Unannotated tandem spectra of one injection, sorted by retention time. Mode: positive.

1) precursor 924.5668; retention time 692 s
184.0731 (999) | 730.5374 (244)
86.0969 (152) | 124.9998 (87)
731.5427 (39)

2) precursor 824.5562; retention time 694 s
184.0732 (999) | 86.0969 (177)
824.5561 (129) | 124.9999 (88)

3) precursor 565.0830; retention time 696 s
195.0359 (999) | 371.0539 (712)
116.9681 (627) | 329.0070 (93)
268.9491 (71) | 310.9961 (63)
89.0602 (48) | 118.9838 (47)
159.0146 (34) | 184.8557 (32)

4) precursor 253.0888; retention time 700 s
59.0611 (999) | 116.9681 (480)
195.0359 (405) | 108.9268 (330)
168.9839 (190) | 132.9627 (98)
126.9370 (62) | 211.0306 (31)

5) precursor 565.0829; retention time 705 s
195.0359 (999) | 371.0538 (694)
116.9681 (588) | 329.0067 (103)
268.9492 (56) | 310.9968 (52)
89.0602 (43) | 184.8555 (40)
118.9837 (38) | 372.0575 (36)
159.0146 (36) | 196.0397 (30)

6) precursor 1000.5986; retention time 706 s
184.0730 (999) | 806.5677 (305)
86.0969 (162) | 124.9997 (99)
807.5693 (59)

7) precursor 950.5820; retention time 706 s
184.0731 (999) | 756.5522 (242)
86.0969 (172) | 124.9997 (95)
757.5530 (54)

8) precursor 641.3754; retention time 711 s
195.0359 (999) | 116.9681 (734)
92.0208 (107)

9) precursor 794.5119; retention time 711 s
184.0732 (999) | 86.0969 (263)
794.5096 (172) | 185.0770 (116)
124.9997 (103) | 162.9553 (92)
735.4306 (59) | 87.1000 (39)
71.0736 (39)

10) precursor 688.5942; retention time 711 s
452.5184 (999) | 184.0731 (927)
453.5214 (137) | 195.0359 (122)
86.0969 (121) | 237.0827 (116)
116.9681 (109) | 124.9999 (73)

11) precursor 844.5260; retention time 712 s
844.5235 (999) | 86.0969 (933)
184.0728 (756) | 162.9550 (599)
785.4475 (503) | 92.0235 (127)
453.5230 (80) | 786.4547 (74)
663.6124 (73) | 744.7834 (68)
661.4391 (67) | 71.0735 (65)
101.8705 (64) | 66.9080 (52)

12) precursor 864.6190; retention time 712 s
184.0731 (999) | 86.0969 (187)
806.5688 (150) | 124.9995 (100)
60.0814 (38) | 185.0765 (33)

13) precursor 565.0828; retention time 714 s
195.0359 (999) | 371.0537 (760)
116.9681 (637) | 329.0063 (104)
268.9492 (84) | 310.9960 (75)
89.0602 (70) | 372.0562 (46)
118.9839 (42) | 184.8556 (37)
133.0858 (36) | 159.0144 (35)

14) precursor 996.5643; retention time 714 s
802.5347 (999) | 146.9816 (450)
619.4688 (405) | 86.0970 (299)
803.5380 (195) | 743.4614 (127)
620.4731 (59) | 91.0546 (49)
487.2204 (48) | 313.2734 (45)
184.0729 (43) | 95.0859 (38)
71.0734 (38) | 92.0231 (32)

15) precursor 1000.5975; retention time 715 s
184.0730 (999) | 806.5678 (306)
86.0969 (175) | 124.9998 (105)
807.5709 (58)

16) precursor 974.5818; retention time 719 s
184.0731 (999) | 780.5526 (273)
86.0969 (163) | 124.9998 (96)
781.5553 (55)

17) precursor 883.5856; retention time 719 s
184.0732 (999) | 86.0970 (144)
689.5571 (139) | 124.9999 (59)

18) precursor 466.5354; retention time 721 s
466.5335 (999) | 92.0232 (115)
71.0861 (88) | 133.0856 (77)
284.3324 (73) | 73.0290 (64)
421.3530 (64) | 89.0604 (59)
86.8869 (50) | 304.9686 (48)
92.9816 (47)

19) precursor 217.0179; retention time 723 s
217.0178 (999) | 130.0323 (154)
92.0223 (141) | 116.9685 (138)
134.9785 (53) | 74.0972 (47)
86.0967 (43) | 78.0276 (32)

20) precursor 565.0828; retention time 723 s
195.0359 (999) | 371.0538 (647)
116.9681 (631) | 329.0069 (81)
89.0600 (71) | 268.9487 (64)
310.9954 (48) | 118.9836 (44)
184.8566 (41) | 133.0856 (40)

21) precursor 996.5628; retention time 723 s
802.5347 (999) | 146.9815 (481)
619.4684 (425) | 86.0969 (283)
803.5385 (191) | 743.4623 (125)
184.0733 (85) | 620.4726 (64)
597.4863 (56) | 92.0222 (52)
95.0858 (49) | 81.0703 (43)
71.0736 (42) | 91.0546 (40)
313.2737 (35)

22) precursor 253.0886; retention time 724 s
59.0611 (999) | 108.9268 (611)
116.9681 (566) | 195.0360 (436)
168.9839 (408) | 132.9631 (202)
126.9369 (114) | 150.9556 (84)
193.0025 (71)

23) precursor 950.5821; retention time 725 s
184.0732 (999) | 756.5529 (272)
86.0969 (161) | 124.9998 (89)
757.5557 (39)

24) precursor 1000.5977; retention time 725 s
184.0731 (999) | 806.5672 (303)
86.0969 (183) | 124.9997 (104)
807.5709 (62)

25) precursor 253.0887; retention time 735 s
59.0612 (999) | 108.9268 (549)
116.9681 (534) | 195.0359 (434)
168.9839 (361) | 132.9629 (172)
92.0229 (101) | 126.9368 (100)
193.0024 (31)

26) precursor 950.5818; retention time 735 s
184.0731 (999) | 756.5532 (241)
86.0969 (175) | 124.9998 (74)
757.5557 (44)

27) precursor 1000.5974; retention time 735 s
184.0731 (999) | 806.5654 (340)
86.0969 (249) | 805.5532 (167)
146.9815 (151) | 124.9998 (89)
807.5693 (50) | 622.4918 (50)
804.5487 (35)

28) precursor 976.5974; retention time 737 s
184.0730 (999) | 782.5679 (270)
86.0969 (165) | 124.9998 (94)
783.5710 (49)

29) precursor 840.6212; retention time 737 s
184.0732 (999) | 86.0969 (167)
782.5685 (156) | 124.9999 (82)
625.5175 (42)

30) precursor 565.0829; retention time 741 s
195.0359 (999) | 371.0540 (678)
116.9681 (556) | 89.0602 (109)
329.0071 (101) | 268.9496 (59)
310.9951 (50) | 133.0858 (43)
118.9840 (39) | 92.0210 (33)

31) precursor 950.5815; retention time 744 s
184.0732 (999) | 756.5532 (257)
86.0969 (154) | 124.9998 (92)
757.5566 (52)

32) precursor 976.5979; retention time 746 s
184.0731 (999) | 782.5684 (288)
86.0969 (166) | 124.9998 (94)
783.5717 (47)

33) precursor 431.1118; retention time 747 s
116.9681 (999) | 195.0361 (946)
237.0827 (799) | 134.0961 (125)
134.9788 (83) | 165.0906 (62)
152.9888 (58) | 92.0242 (57)

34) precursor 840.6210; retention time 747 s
184.0731 (999) | 86.0969 (165)
782.5668 (138) | 124.9999 (83)

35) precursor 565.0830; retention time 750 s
195.0359 (999) | 371.0538 (683)
116.9681 (555) | 329.0067 (92)
268.9489 (71) | 310.9961 (65)
118.9838 (46) | 353.0434 (36)
89.0602 (34) | 184.8556 (34)
159.0147 (33) | 372.0579 (32)

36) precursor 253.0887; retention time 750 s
59.0612 (999) | 116.9681 (537)
195.0359 (428) | 108.9268 (393)
168.9839 (260) | 132.9628 (130)
126.9369 (73) | 193.0028 (42)
150.9732 (35)

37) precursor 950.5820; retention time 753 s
184.0731 (999) | 756.5524 (269)
86.0969 (170) | 124.9998 (90)
757.5553 (53)

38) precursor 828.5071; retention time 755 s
184.0730 (999) | 86.0969 (204)
124.9997 (118) | 146.9815 (55)
185.0764 (43) | 60.0815 (39)

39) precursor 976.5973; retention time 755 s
184.0731 (999) | 782.5677 (289)
86.0969 (163) | 124.9998 (87)
783.5730 (51)

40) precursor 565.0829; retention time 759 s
195.0359 (999) | 371.0538 (715)
116.9681 (617) | 329.0068 (105)
310.9965 (64) | 268.9495 (62)
372.0574 (37) | 118.9837 (36)
184.8555 (33) | 159.0145 (32)
89.0602 (31)

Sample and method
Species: Homo sapiens
Mass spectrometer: Q-Exactive MS
Study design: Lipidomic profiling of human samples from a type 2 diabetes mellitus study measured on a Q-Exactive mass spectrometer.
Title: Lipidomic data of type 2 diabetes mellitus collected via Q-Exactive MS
